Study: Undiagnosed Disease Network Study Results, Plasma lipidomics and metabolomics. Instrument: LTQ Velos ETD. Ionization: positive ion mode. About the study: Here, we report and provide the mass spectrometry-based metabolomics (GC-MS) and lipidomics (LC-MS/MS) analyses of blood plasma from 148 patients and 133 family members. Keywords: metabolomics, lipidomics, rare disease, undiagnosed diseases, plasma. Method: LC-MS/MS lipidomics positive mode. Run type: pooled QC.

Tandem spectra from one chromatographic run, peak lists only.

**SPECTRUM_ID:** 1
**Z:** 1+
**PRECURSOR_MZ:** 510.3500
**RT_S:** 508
m/z | I
---: | ---:
493.3897 | 51
492.3738 | 1000
475.3825 | 12
450.2816 | 16
279.2598 | 11
184.0827 | 250
104.0811 | 24
$$$$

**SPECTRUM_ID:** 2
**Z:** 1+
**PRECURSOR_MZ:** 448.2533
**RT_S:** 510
m/z | I
---: | ---:
431.2392 | 1000
430.3787 | 603
429.4070 | 336
413.2146 | 292
412.3915 | 115
403.2651 | 180
397.3706 | 88
389.3956 | 80
388.2885 | 73
385.3032 | 79
373.1190 | 81
371.3144 | 160
318.3217 | 387
308.2844 | 86
307.2273 | 88
290.2118 | 308
289.1413 | 237
243.1169 | 74
204.1490 | 81
187.1969 | 136
171.1690 | 80
169.0416 | 272
157.0618 | 183
151.0809 | 74
149.1164 | 83
142.1595 | 114
141.1053 | 316
139.0606 | 67
137.0853 | 72
125.1204 | 105
123.1474 | 112
113.0279 | 90
111.1313 | 112
109.1264 | 143
99.0618 | 174
97.1241 | 122
$$$$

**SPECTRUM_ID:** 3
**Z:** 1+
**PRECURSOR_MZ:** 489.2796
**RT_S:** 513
m/z | I
---: | ---:
471.4221 | 987
471.3383 | 383
445.3329 | 599
401.3013 | 371
298.3730 | 327
283.1138 | 525
255.1212 | 445
197.0776 | 478
195.0974 | 259
181.0839 | 398
179.1051 | 336
151.1477 | 392
139.0130 | 296
137.0960 | 403
137.0569 | 402
133.0858 | 811
123.1167 | 720
123.0801 | 1000
123.0412 | 540
121.1006 | 412
111.0435 | 262
109.1010 | 837
109.0649 | 409
102.0669 | 289
97.0646 | 574
95.0850 | 469
91.0269 | 282
$$$$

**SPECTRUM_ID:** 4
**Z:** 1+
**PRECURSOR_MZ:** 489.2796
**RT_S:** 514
m/z | I
---: | ---:
480.8613 | 351
480.0213 | 37
472.3048 | 366
471.4294 | 1000
470.4573 | 124
457.3658 | 27
454.2372 | 79
453.4182 | 106
445.3914 | 101
443.3730 | 65
433.2682 | 53
431.3859 | 121
429.1936 | 116
427.4249 | 42
425.3682 | 29
415.3954 | 35
401.2914 | 82
391.1816 | 34
389.2771 | 48
385.3299 | 38
377.2911 | 56
375.2782 | 30
359.2508 | 106
357.2715 | 28
355.3814 | 32
331.3438 | 31
329.1984 | 37
319.2773 | 42
317.2968 | 43
313.2465 | 27
277.1125 | 31
267.2603 | 26
237.1826 | 32
227.1201 | 45
215.1230 | 40
183.1291 | 28
$$$$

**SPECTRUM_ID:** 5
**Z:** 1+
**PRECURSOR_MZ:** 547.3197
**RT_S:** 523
m/z | I
---: | ---:
488.2818 | 337
487.2781 | 593
363.2846 | 18
342.3077 | 213
341.3044 | 482
147.9848 | 27
146.9815 | 1000
104.1065 | 23
$$$$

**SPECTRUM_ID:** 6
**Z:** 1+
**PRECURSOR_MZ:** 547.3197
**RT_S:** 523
m/z | I
---: | ---:
530.3257 | 22
529.3942 | 91
528.5661 | 17
489.4066 | 13
488.2777 | 385
487.2968 | 1000
417.2453 | 13
146.9579 | 12
$$$$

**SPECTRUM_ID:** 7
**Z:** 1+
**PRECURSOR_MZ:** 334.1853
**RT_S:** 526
m/z | I
---: | ---:
317.2133 | 1000
316.3275 | 827
315.3308 | 43
299.1732 | 216
298.2751 | 81
288.2570 | 49
274.3260 | 122
246.1431 | 49
241.2321 | 43
215.2425 | 181
212.0036 | 88
204.1164 | 120
201.1893 | 54
187.1446 | 75
180.1220 | 57
171.1000 | 212
169.1648 | 242
165.1943 | 58
163.1709 | 48
157.0492 | 110
155.1246 | 53
152.1398 | 61
151.1602 | 49
149.0685 | 197
148.1933 | 52
141.1525 | 119
139.0776 | 51
137.0747 | 105
131.0308 | 75
126.9696 | 112
123.1400 | 118
113.1252 | 143
111.1450 | 153
109.1431 | 122
101.1184 | 267
99.0863 | 172
$$$$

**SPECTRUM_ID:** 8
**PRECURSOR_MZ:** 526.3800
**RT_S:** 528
m/z | I
---: | ---:
526.3823 | 134
508.3647 | 60
470.1202 | 16
283.2625 | 40
199.1333 | 38
186.0773 | 269
185.0767 | 374
184.0730 | 1000
104.1067 | 40
$$$$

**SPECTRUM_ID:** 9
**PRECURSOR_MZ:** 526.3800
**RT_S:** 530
m/z | I
---: | ---:
509.4046 | 102
508.4364 | 1000
507.4745 | 566
506.4771 | 47
470.2478 | 11
466.3263 | 15
327.2619 | 10
283.2945 | 18
186.0594 | 192
185.0871 | 373
184.0786 | 941
124.9595 | 21
$$$$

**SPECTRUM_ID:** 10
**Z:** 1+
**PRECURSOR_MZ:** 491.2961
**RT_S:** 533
m/z | I
---: | ---:
483.8483 | 118
483.0528 | 119
475.2179 | 769
474.3682 | 1000
473.3815 | 696
457.3016 | 191
447.3929 | 143
446.5151 | 76
445.3380 | 119
434.3484 | 108
433.5212 | 90
432.0782 | 440
429.3654 | 84
425.2645 | 68
418.3158 | 66
417.4566 | 101
415.2786 | 78
404.2826 | 91
403.3162 | 101
362.2215 | 334
361.3294 | 69
319.2676 | 99
287.2409 | 82
285.0312 | 81
248.1883 | 99
179.1214 | 96
171.0883 | 72
167.1129 | 65
157.1342 | 123
155.1606 | 84
141.0968 | 60
139.1255 | 73
123.0277 | 196
115.1292 | 137
113.0837 | 180
111.0647 | 102
$$$$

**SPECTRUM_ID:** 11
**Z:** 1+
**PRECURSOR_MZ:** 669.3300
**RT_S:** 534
m/z | I
---: | ---:
669.3298 | 422
613.2678 | 938
557.2054 | 553
501.1425 | 43
383.1969 | 34
369.1815 | 1000
353.1869 | 27
339.1714 | 30
327.1352 | 15
313.1192 | 316
297.1240 | 16
295.1087 | 14
283.1088 | 121
257.0571 | 15
245.0932 | 78
241.0620 | 14
239.0464 | 11
231.0773 | 15
227.0462 | 29
189.0309 | 32
181.0256 | 179
175.0152 | 11
$$$$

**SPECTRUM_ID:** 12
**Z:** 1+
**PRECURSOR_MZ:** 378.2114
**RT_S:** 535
m/z | I
---: | ---:
361.1921 | 1000
360.3036 | 830
359.3582 | 229
350.3027 | 61
343.2590 | 172
333.3079 | 80
320.2047 | 53
318.3214 | 169
317.6690 | 86
315.1685 | 69
301.2383 | 71
290.3242 | 105
289.1468 | 89
287.2845 | 91
248.1535 | 199
247.2276 | 57
246.2220 | 47
235.2280 | 61
231.2615 | 77
215.0497 | 50
207.2098 | 57
199.0781 | 61
195.1689 | 101
191.1102 | 79
179.1060 | 226
171.1562 | 68
157.0360 | 408
155.1679 | 69
141.0700 | 240
139.1361 | 93
115.1245 | 372
113.1238 | 221
111.1455 | 190
101.1120 | 207
99.0998 | 510
95.1257 | 130
$$$$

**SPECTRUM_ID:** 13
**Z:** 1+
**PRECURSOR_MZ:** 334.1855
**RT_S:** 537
m/z | I
---: | ---:
317.2165 | 1000
316.2889 | 474
299.0318 | 183
290.3474 | 37
287.3610 | 35
278.0858 | 33
276.1391 | 69
274.1729 | 108
267.1365 | 60
257.1822 | 52
243.1875 | 51
220.2196 | 42
215.2693 | 117
202.1708 | 41
199.2498 | 37
187.1783 | 34
171.0789 | 266
169.1768 | 166
167.1491 | 119
157.1828 | 181
155.1176 | 87
151.1128 | 57
149.1579 | 148
141.0834 | 77
139.1146 | 50
131.0421 | 57
125.0396 | 76
123.1201 | 102
115.1294 | 217
113.1357 | 249
111.0558 | 51
109.1302 | 172
101.0291 | 359
99.1204 | 118
97.1223 | 357
93.0953 | 37
$$$$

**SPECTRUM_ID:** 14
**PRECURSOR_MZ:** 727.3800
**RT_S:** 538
m/z | I
---: | ---:
710.6420 | 240
709.6266 | 1000
692.5086 | 230
683.5674 | 179
682.7130 | 203
669.3585 | 708
667.5959 | 474
666.7864 | 218
653.5705 | 263
651.6449 | 190
639.4994 | 404
613.3582 | 234
607.3881 | 281
597.5231 | 750
581.4020 | 213
553.2848 | 276
539.4483 | 313
525.3079 | 242
523.4915 | 224
483.2722 | 339
481.4641 | 255
455.3260 | 211
440.9510 | 200
439.2825 | 283
427.4308 | 210
423.3262 | 178
409.3389 | 292
395.3120 | 177
383.0881 | 192
381.3106 | 216
367.2847 | 375
353.3024 | 258
351.1983 | 212
309.1867 | 275
295.1871 | 301
253.1719 | 248
$$$$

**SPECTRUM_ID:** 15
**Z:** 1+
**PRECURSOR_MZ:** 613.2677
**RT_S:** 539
m/z | I
---: | ---:
613.2659 | 367
557.2051 | 850
501.1423 | 86
383.1979 | 22
369.1816 | 281
353.1862 | 18
327.1348 | 30
313.1191 | 1000
297.1248 | 27
295.1505 | 18
283.1089 | 121
267.1175 | 13
257.0566 | 19
255.1205 | 11
253.1411 | 12
253.1025 | 14
251.1253 | 12
245.0931 | 96
241.0613 | 15
239.0464 | 15
237.1095 | 16
227.0462 | 48
223.0942 | 12
211.0938 | 13
209.0786 | 12
195.0993 | 23
193.0841 | 12
189.0307 | 41
184.0734 | 13
181.0832 | 26
181.0257 | 82
175.0150 | 19
137.0571 | 20
123.0414 | 39
$$$$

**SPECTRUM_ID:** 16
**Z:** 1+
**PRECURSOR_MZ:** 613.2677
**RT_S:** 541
m/z | I
---: | ---:
596.4490 | 50
595.4719 | 122
594.5492 | 19
577.5440 | 12
557.2667 | 1000
555.3920 | 17
553.3712 | 26
552.7311 | 16
539.3254 | 12
537.4175 | 14
525.3215 | 21
483.3053 | 42
481.3689 | 14
441.3238 | 11
425.4222 | 10
423.3096 | 11
411.2962 | 11
409.3033 | 12
383.4154 | 11
381.2162 | 12
369.1701 | 65
367.2557 | 12
358.2726 | 10
353.2526 | 15
351.1794 | 12
325.1691 | 16
313.0951 | 62
309.1525 | 14
295.2588 | 12
283.2071 | 12
281.1179 | 12
253.2490 | 16
$$$$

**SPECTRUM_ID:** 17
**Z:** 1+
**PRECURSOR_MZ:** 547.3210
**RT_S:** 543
m/z | I
---: | ---:
538.4606 | 72
530.3450 | 255
529.4478 | 919
528.4574 | 131
517.0766 | 28
512.3607 | 90
511.3513 | 98
503.3843 | 57
501.4940 | 48
493.4198 | 31
489.2708 | 145
488.2980 | 470
487.3011 | 1000
485.5000 | 38
484.7670 | 32
473.3690 | 38
471.4940 | 31
470.5184 | 32
465.1645 | 35
459.2972 | 103
447.3719 | 42
445.3186 | 32
443.3468 | 34
433.3329 | 77
419.2173 | 31
417.2854 | 137
415.2740 | 52
405.2714 | 33
403.3309 | 33
389.4323 | 29
383.3093 | 30
377.1671 | 28
359.3026 | 29
357.1635 | 31
265.1794 | 30
133.0635 | 34
$$$$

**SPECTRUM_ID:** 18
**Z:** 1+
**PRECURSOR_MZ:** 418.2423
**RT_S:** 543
m/z | I
---: | ---:
402.2983 | 321
401.3374 | 1000
400.3447 | 116
391.3970 | 63
384.1738 | 72
383.2864 | 158
377.3205 | 37
375.2632 | 65
373.2981 | 75
363.2161 | 141
361.3297 | 98
359.1239 | 165
331.3875 | 79
317.2816 | 42
309.3201 | 32
307.3354 | 49
305.3458 | 30
293.3486 | 41
291.3524 | 33
289.1625 | 40
279.1247 | 46
275.1518 | 88
261.2422 | 34
247.0743 | 39
235.1986 | 30
211.1257 | 30
209.1780 | 30
197.1445 | 32
193.1537 | 29
191.2155 | 35
179.1237 | 30
177.2249 | 30
149.0877 | 56
127.1320 | 55
123.0915 | 77
109.0984 | 33
$$$$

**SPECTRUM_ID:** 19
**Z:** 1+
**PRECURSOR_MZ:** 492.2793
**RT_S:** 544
m/z | I
---: | ---:
483.9939 | 124
483.1563 | 152
475.9605 | 43
475.2733 | 623
474.4075 | 1000
473.4526 | 567
457.2929 | 160
456.3227 | 121
455.3636 | 88
448.4726 | 48
447.4723 | 93
445.5166 | 53
441.3299 | 68
439.3799 | 43
434.3116 | 72
433.3879 | 75
432.3257 | 278
431.3347 | 107
429.4061 | 80
418.3523 | 50
415.3201 | 82
404.3333 | 63
403.4618 | 66
362.2210 | 237
361.3532 | 72
248.2338 | 99
157.1398 | 91
155.1168 | 63
152.9950 | 51
139.1644 | 48
137.1173 | 50
131.1225 | 44
125.0703 | 64
123.1637 | 158
113.0589 | 130
111.1210 | 75
$$$$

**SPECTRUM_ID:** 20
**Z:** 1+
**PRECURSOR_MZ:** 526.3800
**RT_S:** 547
m/z | I
---: | ---:
526.3762 | 207
508.3657 | 84
507.3631 | 71
343.3120 | 13
342.3089 | 17
259.1128 | 11
258.1099 | 13
186.0773 | 175
185.0766 | 339
184.0730 | 1000
124.9995 | 10
105.1098 | 114
104.1067 | 382
$$$$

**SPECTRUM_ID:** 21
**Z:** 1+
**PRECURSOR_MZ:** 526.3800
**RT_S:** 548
m/z | I
---: | ---:
508.3831 | 172
507.4731 | 1000
185.1101 | 59
184.1207 | 204
$$$$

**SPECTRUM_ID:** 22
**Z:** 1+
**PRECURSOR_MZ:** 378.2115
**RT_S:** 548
m/z | I
---: | ---:
363.3788 | 70
361.3012 | 1000
360.3146 | 945
359.2968 | 341
343.2851 | 271
342.3020 | 91
321.3049 | 83
320.3328 | 127
319.2913 | 113
318.3248 | 154
304.1720 | 63
290.2607 | 106
272.1788 | 62
265.3082 | 73
264.2440 | 98
249.1767 | 68
248.2456 | 351
231.1505 | 94
225.1236 | 69
196.2085 | 67
191.1827 | 82
169.0585 | 112
159.0804 | 79
157.0733 | 531
155.1660 | 124
141.0436 | 240
139.1009 | 151
137.1196 | 65
131.0832 | 67
123.1605 | 241
115.0649 | 500
113.1192 | 316
111.1514 | 221
101.1388 | 271
99.0553 | 608
97.1333 | 382
$$$$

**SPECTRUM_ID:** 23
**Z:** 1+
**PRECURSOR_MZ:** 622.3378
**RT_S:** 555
m/z | I
---: | ---:
613.9830 | 20
613.1874 | 59
605.4084 | 104
604.4603 | 142
603.5345 | 86
587.3948 | 33
564.4718 | 25
563.3051 | 195
562.3750 | 1000
561.7655 | 120
559.4896 | 17
548.3997 | 32
547.3831 | 17
546.5211 | 21
545.1820 | 14
519.2156 | 37
518.2371 | 16
517.2653 | 19
507.4585 | 19
506.4077 | 149
503.2066 | 103
492.3372 | 26
491.3250 | 28
481.4298 | 26
476.9896 | 26
459.3393 | 38
449.2897 | 15
363.1636 | 14
341.2651 | 35
340.3307 | 53
339.3162 | 44
335.1883 | 16
319.2201 | 15
311.3235 | 19
240.1842 | 18
184.1438 | 58
$$$$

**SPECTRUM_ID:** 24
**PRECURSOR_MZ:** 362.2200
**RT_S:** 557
m/z | I
---: | ---:
352.9927 | 27
345.2163 | 1000
344.2780 | 274
343.3718 | 69
327.2737 | 142
326.2654 | 35
317.2663 | 36
316.3316 | 27
311.1844 | 32
302.1832 | 71
301.3145 | 21
299.3019 | 48
295.3000 | 24
284.9400 | 26
260.1609 | 24
243.2142 | 53
232.1011 | 43
229.1913 | 23
215.1313 | 42
191.2038 | 20
183.0150 | 24
181.0767 | 54
171.1761 | 25
157.1407 | 113
141.1154 | 42
139.1408 | 27
132.1717 | 35
125.1209 | 32
123.0803 | 117
121.0578 | 21
115.1265 | 98
113.0449 | 167
111.1177 | 113
101.1142 | 97
99.0751 | 149
97.0814 | 137
$$$$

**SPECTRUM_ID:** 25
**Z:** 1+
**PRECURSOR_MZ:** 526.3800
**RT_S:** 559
m/z | I
---: | ---:
526.3774 | 304
511.5783 | 16
508.3659 | 134
506.3676 | 13
483.3362 | 16
406.9288 | 14
343.3095 | 17
298.1263 | 27
297.1262 | 28
288.8471 | 13
286.2325 | 11
283.2620 | 42
274.3276 | 14
274.0420 | 14
266.7879 | 13
260.1165 | 13
259.1137 | 20
258.1108 | 19
216.2204 | 16
199.1328 | 38
186.0775 | 279
185.0767 | 432
184.0730 | 1000
171.7975 | 14
136.9640 | 14
124.9983 | 17
123.1563 | 12
105.1098 | 137
104.1066 | 402
$$$$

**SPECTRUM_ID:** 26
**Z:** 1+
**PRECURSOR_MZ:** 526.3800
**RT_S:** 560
m/z | I
---: | ---:
509.3823 | 91
508.3941 | 1000
507.4402 | 489
506.4153 | 44
283.3411 | 12
186.0981 | 54
185.0678 | 96
184.0637 | 264
$$$$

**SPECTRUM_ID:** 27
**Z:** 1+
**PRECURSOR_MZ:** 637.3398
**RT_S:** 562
m/z | I
---: | ---:
637.3407 | 1000
581.2815 | 971
581.2049 | 58
525.2205 | 237
525.1507 | 35
469.1562 | 17
393.0855 | 25
353.1871 | 992
337.0232 | 12
297.1247 | 120
241.0620 | 67
239.0826 | 22
229.0982 | 23
165.0308 | 144
147.1167 | 10
$$$$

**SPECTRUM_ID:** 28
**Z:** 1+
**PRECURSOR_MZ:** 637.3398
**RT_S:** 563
m/z | I
---: | ---:
581.9719 | 26
581.3149 | 1000
525.2943 | 49
353.2029 | 105
$$$$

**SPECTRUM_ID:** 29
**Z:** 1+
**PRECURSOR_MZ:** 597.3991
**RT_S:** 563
m/z | I
---: | ---:
565.3824 | 61
383.1873 | 17
353.1827 | 22
351.1797 | 21
325.1613 | 22
323.1440 | 20
319.2246 | 16
311.2922 | 16
311.1487 | 16
309.1649 | 19
295.1516 | 38
295.1075 | 16
293.1729 | 18
293.1360 | 16
281.1346 | 18
267.1205 | 16
253.1409 | 20
253.1028 | 21
251.1266 | 27
249.1423 | 18
237.1094 | 48
223.0929 | 41
221.1152 | 25
219.1740 | 1000
209.0787 | 51
197.0779 | 34
195.0987 | 62
193.0831 | 27
181.0830 | 63
179.1038 | 17
163.1123 | 18
137.0570 | 48
123.0796 | 17
123.0413 | 116
121.0619 | 17
97.0645 | 18
$$$$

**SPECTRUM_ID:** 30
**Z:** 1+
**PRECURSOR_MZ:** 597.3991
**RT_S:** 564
m/z | I
---: | ---:
580.4111 | 177
579.5675 | 187
578.5220 | 40
565.4142 | 45
561.4957 | 16
551.4605 | 15
539.4184 | 52
537.2839 | 59
524.3936 | 51
523.3239 | 21
521.4382 | 14
509.4354 | 31
483.3097 | 15
467.3233 | 59
465.3347 | 16
423.2627 | 15
409.2737 | 20
407.2312 | 14
395.2591 | 18
383.2242 | 15
381.2032 | 17
367.2714 | 15
365.2861 | 17
353.2392 | 41
351.2721 | 16
339.2487 | 16
337.2000 | 18
325.2491 | 14
309.2263 | 17
295.2027 | 19
267.1732 | 15
253.1912 | 14
237.0881 | 14
219.1429 | 1000
203.1450 | 20
181.1376 | 15
$$$$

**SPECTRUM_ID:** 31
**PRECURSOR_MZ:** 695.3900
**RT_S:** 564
m/z | I
---: | ---:
695.3939 | 448
637.3398 | 1000
590.1437 | 24
581.2795 | 137
393.1792 | 27
381.1880 | 29
353.1847 | 49
351.1841 | 23
337.1521 | 24
335.1841 | 37
324.6727 | 27
323.1465 | 33
309.2794 | 32
309.1354 | 30
295.1522 | 32
293.1372 | 47
279.1570 | 29
267.2372 | 27
267.1200 | 25
251.1238 | 46
248.1405 | 28
237.1097 | 45
223.0907 | 33
221.1166 | 40
209.0768 | 53
197.0778 | 34
195.0978 | 48
193.0853 | 32
184.0729 | 95
181.0829 | 43
137.0575 | 48
124.8366 | 22
123.0800 | 26
123.0414 | 93
111.0814 | 26
97.0641 | 34
$$$$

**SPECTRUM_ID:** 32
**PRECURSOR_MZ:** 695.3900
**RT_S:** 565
m/z | I
---: | ---:
686.6152 | 22
678.5192 | 44
677.4714 | 174
676.5821 | 28
665.6662 | 19
659.5479 | 48
651.4330 | 41
637.4024 | 1000
635.4841 | 95
634.6169 | 32
621.4671 | 29
619.4805 | 34
607.3783 | 33
595.4033 | 19
591.4777 | 25
581.3911 | 19
565.3583 | 106
535.5319 | 25
523.2869 | 19
509.3805 | 23
507.4049 | 42
505.2958 | 22
495.3936 | 21
479.3312 | 22
465.2305 | 25
451.3249 | 37
421.2929 | 22
409.2940 | 23
407.3122 | 19
393.2606 | 24
363.2797 | 23
351.1873 | 26
321.0809 | 19
307.1099 | 19
295.1410 | 21
277.2291 | 22
$$$$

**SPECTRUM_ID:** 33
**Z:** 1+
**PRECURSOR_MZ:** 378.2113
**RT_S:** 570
m/z | I
---: | ---:
361.2035 | 884
360.3026 | 1000
343.1893 | 311
334.2959 | 120
332.3451 | 124
320.1728 | 112
319.2791 | 161
318.1656 | 277
315.2520 | 108
290.3068 | 134
289.0905 | 128
287.2047 | 85
248.2469 | 284
247.1973 | 94
231.1993 | 149
223.1535 | 101
207.2616 | 98
195.1815 | 115
181.1560 | 92
171.1294 | 113
159.1643 | 102
157.1108 | 599
155.1833 | 125
153.1661 | 93
142.1568 | 134
141.1437 | 236
139.0892 | 144
137.1404 | 105
125.1460 | 173
123.0943 | 302
115.1409 | 650
113.1339 | 359
109.1239 | 231
99.0931 | 535
97.0459 | 344
95.1152 | 159
$$$$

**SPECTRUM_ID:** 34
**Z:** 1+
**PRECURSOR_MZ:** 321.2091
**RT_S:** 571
m/z | I
---: | ---:
321.2063 | 1000
304.1049 | 22
303.2481 | 222
293.2448 | 13
285.2362 | 33
279.1511 | 17
277.1101 | 16
275.2238 | 33
263.1739 | 29
261.1239 | 40
259.0668 | 9
257.2208 | 9
247.0665 | 8
245.1426 | 8
243.1447 | 8
233.2009 | 33
223.1767 | 6
221.2271 | 13
217.1176 | 7
209.1196 | 11
207.1617 | 9
195.1626 | 9
193.0841 | 21
191.2013 | 13
181.1125 | 7
179.2220 | 7
177.1175 | 11
175.1401 | 10
169.1083 | 8
167.1846 | 10
165.1488 | 7
163.0448 | 6
153.1284 | 8
151.1534 | 9
147.1395 | 7
137.0352 | 9
$$$$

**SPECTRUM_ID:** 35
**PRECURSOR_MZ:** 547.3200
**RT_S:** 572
m/z | I
---: | ---:
538.2407 | 71
530.3212 | 468
529.4308 | 1000
528.6052 | 288
515.3983 | 39
512.3311 | 128
511.4570 | 137
503.2369 | 107
501.4803 | 68
489.3182 | 186
488.2550 | 167
487.3253 | 598
485.4586 | 75
473.3054 | 53
471.3043 | 70
459.3419 | 169
447.3853 | 51
445.3575 | 39
435.3149 | 36
433.4026 | 55
431.2216 | 59
418.9974 | 43
417.2892 | 207
415.3101 | 41
407.2786 | 41
405.3128 | 35
401.1834 | 52
389.3525 | 48
387.2979 | 35
377.2687 | 52
361.3000 | 35
347.3033 | 55
345.2321 | 35
341.1958 | 39
321.2362 | 41
269.2170 | 38
$$$$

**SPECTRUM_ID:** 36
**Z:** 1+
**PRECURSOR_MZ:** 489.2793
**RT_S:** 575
m/z | I
---: | ---:
480.8163 | 380
472.3666 | 452
471.3970 | 1000
454.4026 | 100
453.4492 | 154
445.3391 | 124
443.3464 | 143
433.3553 | 40
431.3740 | 282
430.7585 | 44
429.3201 | 210
427.3330 | 52
417.3435 | 54
415.2882 | 93
413.2870 | 69
411.3835 | 51
407.3024 | 52
403.4039 | 48
401.2492 | 142
389.3412 | 100
385.3865 | 39
377.2502 | 42
361.3618 | 46
359.3777 | 151
331.3353 | 40
329.3071 | 48
321.3561 | 62
319.2625 | 45
299.2392 | 39
283.2337 | 42
271.2133 | 52
255.1761 | 49
207.2510 | 43
195.2076 | 43
169.1624 | 41
123.0883 | 43
$$$$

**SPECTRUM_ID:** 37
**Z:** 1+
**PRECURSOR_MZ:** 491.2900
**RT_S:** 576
m/z | I
---: | ---:
483.1201 | 92
474.3686 | 235
473.3860 | 1000
472.5245 | 138
456.2984 | 79
455.3256 | 109
447.3433 | 86
446.4333 | 44
445.4592 | 99
435.1562 | 36
433.3441 | 161
431.3995 | 223
430.4408 | 33
429.5252 | 55
428.3361 | 34
417.3203 | 61
409.2291 | 99
403.3951 | 143
391.3615 | 65
389.3513 | 58
377.3125 | 55
375.3162 | 39
361.3401 | 92
345.2658 | 40
337.2700 | 32
333.1404 | 45
319.2379 | 67
318.3492 | 39
317.2804 | 37
307.2570 | 47
305.2554 | 47
291.2896 | 32
279.0825 | 36
251.2751 | 44
247.2248 | 33
195.2341 | 33
$$$$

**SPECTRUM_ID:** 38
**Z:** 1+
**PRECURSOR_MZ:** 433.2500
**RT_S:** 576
m/z | I
---: | ---:
416.2558 | 493
415.3690 | 1000
414.4974 | 129
405.3186 | 66
398.4167 | 52
397.4689 | 111
391.2935 | 38
389.3633 | 52
387.3348 | 65
375.3037 | 75
373.3122 | 143
371.3546 | 39
361.4243 | 29
356.3076 | 25
345.2293 | 65
335.0971 | 41
333.2281 | 43
323.0050 | 53
321.2082 | 55
319.1695 | 49
313.2486 | 29
311.3036 | 42
304.7204 | 32
303.2731 | 53
289.2420 | 26
283.3253 | 51
277.2690 | 27
275.2816 | 27
263.1916 | 30
237.2012 | 27
213.1832 | 25
191.2234 | 25
167.1295 | 26
165.1778 | 37
157.1899 | 24
109.1279 | 27
$$$$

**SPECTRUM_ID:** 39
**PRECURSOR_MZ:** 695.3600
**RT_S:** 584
m/z | I
---: | ---:
678.5894 | 283
677.6291 | 1000
676.7316 | 345
660.5840 | 155
659.6987 | 187
651.3801 | 197
637.4587 | 336
635.5278 | 763
621.3969 | 263
619.5717 | 189
607.5255 | 269
579.2943 | 149
565.3217 | 519
563.5012 | 159
523.4051 | 187
509.3427 | 180
507.4285 | 236
505.3217 | 153
493.3618 | 248
479.3234 | 194
465.3482 | 203
453.1809 | 261
451.3028 | 236
437.3373 | 160
421.3013 | 183
395.0716 | 195
393.3652 | 169
391.3391 | 199
381.2714 | 192
377.3239 | 192
351.2209 | 215
347.3315 | 169
335.2094 | 174
311.3386 | 146
309.2249 | 196
184.0729 | 214
$$$$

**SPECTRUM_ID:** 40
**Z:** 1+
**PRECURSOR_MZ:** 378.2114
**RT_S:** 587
m/z | I
---: | ---:
361.2751 | 837
360.3297 | 1000
359.3183 | 223
343.2607 | 314
342.2874 | 160
334.3135 | 96
332.3016 | 111
319.2769 | 121
318.3362 | 167
317.3672 | 121
315.2906 | 89
311.2861 | 141
300.1332 | 87
290.2883 | 134
289.2564 | 170
278.3306 | 133
261.2154 | 84
248.1433 | 464
221.0443 | 114
179.1727 | 86
177.2155 | 190
171.1705 | 102
163.0756 | 100
159.1476 | 78
157.0953 | 540
151.1232 | 129
142.1057 | 88
140.9964 | 412
139.0840 | 199
137.1564 | 108
135.1424 | 93
125.1450 | 135
123.0898 | 419
115.0907 | 564
113.1393 | 341
97.0319 | 523
$$$$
